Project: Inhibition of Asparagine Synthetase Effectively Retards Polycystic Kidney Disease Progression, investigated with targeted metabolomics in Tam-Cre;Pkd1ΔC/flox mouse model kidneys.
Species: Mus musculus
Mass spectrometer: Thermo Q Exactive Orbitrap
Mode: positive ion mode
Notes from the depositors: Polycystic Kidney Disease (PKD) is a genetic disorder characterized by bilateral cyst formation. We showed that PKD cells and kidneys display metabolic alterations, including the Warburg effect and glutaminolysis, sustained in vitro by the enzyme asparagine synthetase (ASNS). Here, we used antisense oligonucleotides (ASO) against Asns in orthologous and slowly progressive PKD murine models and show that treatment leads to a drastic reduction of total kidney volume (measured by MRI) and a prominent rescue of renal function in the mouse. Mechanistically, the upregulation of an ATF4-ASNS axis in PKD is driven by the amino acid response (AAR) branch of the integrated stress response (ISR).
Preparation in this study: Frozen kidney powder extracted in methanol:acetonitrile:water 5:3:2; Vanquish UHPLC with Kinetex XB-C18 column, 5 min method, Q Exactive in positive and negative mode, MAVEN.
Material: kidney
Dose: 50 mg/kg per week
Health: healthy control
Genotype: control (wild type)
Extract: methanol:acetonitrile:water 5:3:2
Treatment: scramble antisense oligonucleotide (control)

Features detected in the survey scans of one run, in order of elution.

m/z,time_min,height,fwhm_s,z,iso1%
304.892,1.73,1.8e5,43,-,-
275.889,1.73,1.2e5,25,-,-
173.078,1.73,1.2e5,2,-,-
132.102,1.73,1.1e5,7,-,-
688.156,1.73,9.3e4,2,-,-
119.029,1.73,8.9e4,5,-,-
318.191,1.73,8.3e4,1,-,-
151.097,1.73,7.7e4,1,-,-
158.961,1.73,2.2e6,7,-,-
80.050,1.73,9.5e5,5,-,-
344.582,1.73,2.5e5,1,2,21
303.884,1.73,2.3e5,22,-,-
371.541,1.73,2.3e5,1,-,-
243.183,1.74,1.6e5,1,2,26
184.058,1.74,1.3e5,3,-,-
664.786,1.74,1.2e5,1,2,94
256.850,1.75,1.3e5,1,-,-
99.512,1.75,2.3e6,4,-,-
184.986,1.75,5.9e5,7,-,-
90.507,1.75,4.3e5,3,-,-
199.988,1.75,3.5e5,14,-,-
149.956,1.75,2.7e5,11,-,-
166.086,1.75,1.2e5,2,-,-
203.139,1.75,8.6e4,1,-,-
232.154,1.75,2.2e6,1,1,13
68.993,1.75,5.5e5,4,-,-
828.089,1.75,3.9e5,1,-,-
195.123,1.75,3.7e5,1,-,-
217.105,1.75,3.5e5,1,-,-
709.792,1.75,3.3e5,1,-,-
710.078,1.75,3.1e5,1,-,-
115.964,1.75,3.1e5,5,-,-
827.922,1.75,2.6e5,1,3,109
710.221,1.75,2.5e5,1,-,-
318.166,1.75,1.6e5,1,-,-
681.070,1.75,1.5e5,1,-,-
621.444,1.75,1.4e5,1,-,-
681.212,1.75,1.1e5,1,-,-
229.155,1.76,2.5e5,2,-,-
314.092,1.76,1.4e5,1,-,-
